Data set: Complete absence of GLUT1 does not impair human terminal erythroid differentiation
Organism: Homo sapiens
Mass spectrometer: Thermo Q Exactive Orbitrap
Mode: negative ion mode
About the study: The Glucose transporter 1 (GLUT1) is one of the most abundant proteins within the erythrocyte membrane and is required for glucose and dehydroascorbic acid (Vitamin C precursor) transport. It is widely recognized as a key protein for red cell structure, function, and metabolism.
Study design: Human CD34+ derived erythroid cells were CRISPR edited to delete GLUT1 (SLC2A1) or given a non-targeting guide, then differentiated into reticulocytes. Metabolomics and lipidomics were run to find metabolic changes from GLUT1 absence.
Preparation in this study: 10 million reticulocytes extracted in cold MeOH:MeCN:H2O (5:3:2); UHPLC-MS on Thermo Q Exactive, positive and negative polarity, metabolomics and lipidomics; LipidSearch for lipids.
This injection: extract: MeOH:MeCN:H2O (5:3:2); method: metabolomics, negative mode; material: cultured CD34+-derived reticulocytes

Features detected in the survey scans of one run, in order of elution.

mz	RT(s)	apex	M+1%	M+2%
611.0046	37	1.6e4	-	-
366.8741	37	1.5e4	-	-
471.0427	38	5.0e4	-	-
227.0642	38	4.9e4	-	-
306.9810	38	4.6e4	-	-
483.1000	38	4.2e4	-	-
529.0015	38	4.0e4	-	-
322.9312	38	4.0e4	-	-
255.2327	38	3.5e4	-	-
553.0457	38	3.1e4	-	-
432.9270	38	2.9e4	-	-
551.0872	38	2.6e4	-	-
130.0607	38	2.6e4	-	-
591.0434	38	2.0e4	-	-
224.0147	38	2.0e4	-	-
499.0738	38	1.8e4	-	-
500.9146	38	1.7e4	-	-
154.0608	38	5.1e4	-	-
256.0589	38	4.9e4	-	-
350.9240	38	4.0e4	-	-
402.9371	38	3.6e4	-	-
388.9841	38	3.3e4	-	-
328.8378	38	9.8e3	-	-
577.0276	38	9.7e3	-	-
177.0392	39	2.1e4	-	-
220.0819	39	2.0e4	-	-
462.8542	39	1.1e4	-	-
456.9714	39	2.7e4	-	-
532.8001	39	7.2e3	-	-
652.8627	39	6.6e3	-	-
388.9218	40	4.0e4	-	-
256.9023	40	3.1e4	-	-
472.8829	40	2.4e4	-	-
130.0859	40	2.0e4	-	-
376.9028	40	1.4e4	-	-
270.8793	40	1.2e4	-	-
420.8697	40	1.2e4	-	-
607.0172	40	1.1e4	-	-
408.8512	40	9.1e3	-	-
537.0156	40	9.1e3	-	-
516.8256	40	8.1e3	-	-
198.0737	40	7.9e3	-	-
422.8670	40	7.4e3	-	-
518.8226	40	6.4e3	-	-
466.8095	40	5.8e3	-	-
336.9084	40	4.8e4	-	-
404.8956	40	3.5e4	-	-
374.9061	40	3.4e4	-	-
390.8800	40	3.4e4	-	-
324.8898	40	2.5e4	-	-
456.9092	40	2.4e4	-	-
442.8935	40	2.1e4	-	-
338.8665	40	2.0e4	-	-
526.8546	40	1.9e4	-	-
474.8412	40	1.9e4	-	-
488.8570	40	1.9e4	-	-
406.8539	40	1.7e4	-	-
542.8286	40	1.6e4	-	-
460.8644	40	1.5e4	-	-
390.9187	40	1.3e4	-	-
474.8794	40	1.2e4	-	-
352.8823	40	1.2e4	-	-
638.8478	40	1.2e4	-	-
524.8961	40	1.2e4	-	-
406.8925	40	1.1e4	-	-
476.8380	40	1.0e4	-	-
678.8050	40	9.6e3	-	-
542.8676	40	8.8e3	-	-
528.8522	40	8.7e3	-	-
744.8334	40	8.2e3	-	-
722.8094	40	8.0e3	-	-
620.9774	40	8.0e3	-	-
606.9000	40	6.3e3	-	-
458.8674	41	2.6e4	-	-
608.8583	41	2.1e4	-	-
538.9743	41	1.8e4	-	-
616.9285	41	1.6e4	-	-
458.9296	41	1.6e4	-	-
392.8770	41	1.5e4	-	-
610.8164	41	1.4e4	-	-
390.9424	41	1.4e4	-	-
626.7900	41	1.3e4	-	-
340.8639	41	1.1e4	-	-
558.8025	41	1.0e4	-	-
690.8612	41	1.0e4	-	-
444.8899	41	8.7e3	-	-
558.8413	41	7.8e3	-	-
572.8186	41	7.0e3	-	-
720.8508	41	6.8e3	-	-
694.7784	41	6.7e3	-	-
654.8221	41	6.2e3	-	-
504.8311	41	5.8e3	-	-
640.8449	41	5.6e3	-	-
642.8036	41	5.4e3	-	-
426.9817	41	4.9e4	-	-
564.9146	41	4.0e4	-	-
440.9974	41	4.0e4	-	-
442.9557	41	3.8e4	-	-
510.9428	41	3.6e4	-	-
494.9688	41	3.2e4	-	-
618.8868	41	3.2e4	-	-
524.9585	41	3.0e4	-	-
534.9250	41	3.0e4	-	-
508.9846	41	2.6e4	-	-
99.0047	41	2.3e4	-	-
540.8701	41	2.3e4	-	-
594.9043	41	2.2e4	-	-
548.9408	41	2.2e4	-	-
376.9268	41	2.0e4	-	-
526.9169	41	2.0e4	-	-
562.9561	41	1.9e4	-	-
624.8315	41	1.8e4	-	-
556.8443	41	1.8e4	-	-
540.9324	41	1.7e4	-	-
660.9339	41	1.5e4	-	-
608.9202	41	1.4e4	-	-
602.9127	41	1.4e4	-	-
716.8647	41	1.4e4	-	-
606.9620	41	1.4e4	-	-
594.8423	41	1.2e4	-	-
576.9716	41	1.2e4	-	-
760.8089	41	1.2e4	-	-
554.9481	41	1.1e4	-	-
622.9362	41	1.1e4	-	-
510.8805	41	1.1e4	-	-
472.9450	41	1.1e4	-	-
708.7936	41	1.0e4	-	-
672.8611	41	1.0e4	-	-
280.9477	41	1.0e4	-	-
704.8081	41	1.0e4	-	-
544.8260	41	9.4e3	-	-
626.8297	41	8.7e3	-	-
490.8537	41	8.4e3	-	-
676.8462	41	8.3e3	-	-
690.9234	41	8.3e3	-	-
776.7811	41	8.3e3	-	-
674.9494	41	8.2e3	-	-
758.8496	41	7.5e3	-	-
490.8152	41	7.3e3	-	-
612.8134	41	6.9e3	-	-
688.9646	41	6.5e3	-	-
720.7821	41	5.7e3	-	-
68.9942	41	5.4e3	-	-
498.8857	41	4.9e4	-	-
550.8991	41	4.8e4	-	-
452.9223	41	4.8e4	-	-
536.8833	41	4.6e4	-	-
566.8730	41	4.5e4	-	-
552.8574	41	3.9e4	-	-
362.9112	41	3.9e4	-	-
210.9618	41	3.8e4	-	-
430.8982	41	3.4e4	-	-
580.8887	41	3.2e4	-	-
512.9011	41	3.1e4	-	-
578.9303	41	2.8e4	-	-
620.8451	41	2.8e4	-	-
634.8607	41	2.8e4	-	-
632.9025	41	2.3e4	-	-
604.8712	41	2.3e4	-	-
648.8767	41	2.3e4	-	-
592.9463	41	2.2e4	-	-
646.9182	41	2.1e4	-	-
520.9094	41	2.1e4	-	-
294.9236	41	1.9e4	-	-
702.8493	41	1.8e4	-	-
582.8472	41	1.8e4	-	-
568.8316	41	1.8e4	-	-
650.8351	41	1.7e4	-	-
662.8923	41	1.6e4	-	-
692.8193	41	1.5e4	-	-
718.8225	41	1.5e4	-	-
636.8197	41	1.5e4	-	-
686.8756	41	1.5e4	-	-
688.8343	41	1.4e4	-	-
786.8106	41	1.4e4	-	-
596.8631	41	1.4e4	-	-
730.8801	41	1.3e4	-	-
676.9076	41	1.3e4	-	-
588.8974	41	1.3e4	-	-
700.8903	41	1.2e4	-	-
432.8560	41	1.1e4	-	-
732.8389	41	1.1e4	-	-
308.9394	41	1.1e4	-	-
664.8511	41	1.1e4	-	-
770.8381	41	1.0e4	-	-
662.8310	41	9.2e3	-	-
640.8056	41	9.1e3	-	-
734.7968	41	9.0e3	-	-
500.8835	41	8.9e3	-	-
416.9212	41	8.8e3	-	-
802.7840	41	8.7e3	-	-
784.8526	41	8.4e3	-	-
800.8262	41	8.2e3	-	-
714.9068	41	8.2e3	-	-
666.8091	41	7.8e3	-	-
610.8786	41	7.7e3	-	-
590.9873	41	7.1e3	-	-
728.9222	41	6.9e3	-	-
498.9245	41	6.2e3	-	-
542.8910	41	6.1e3	-	-
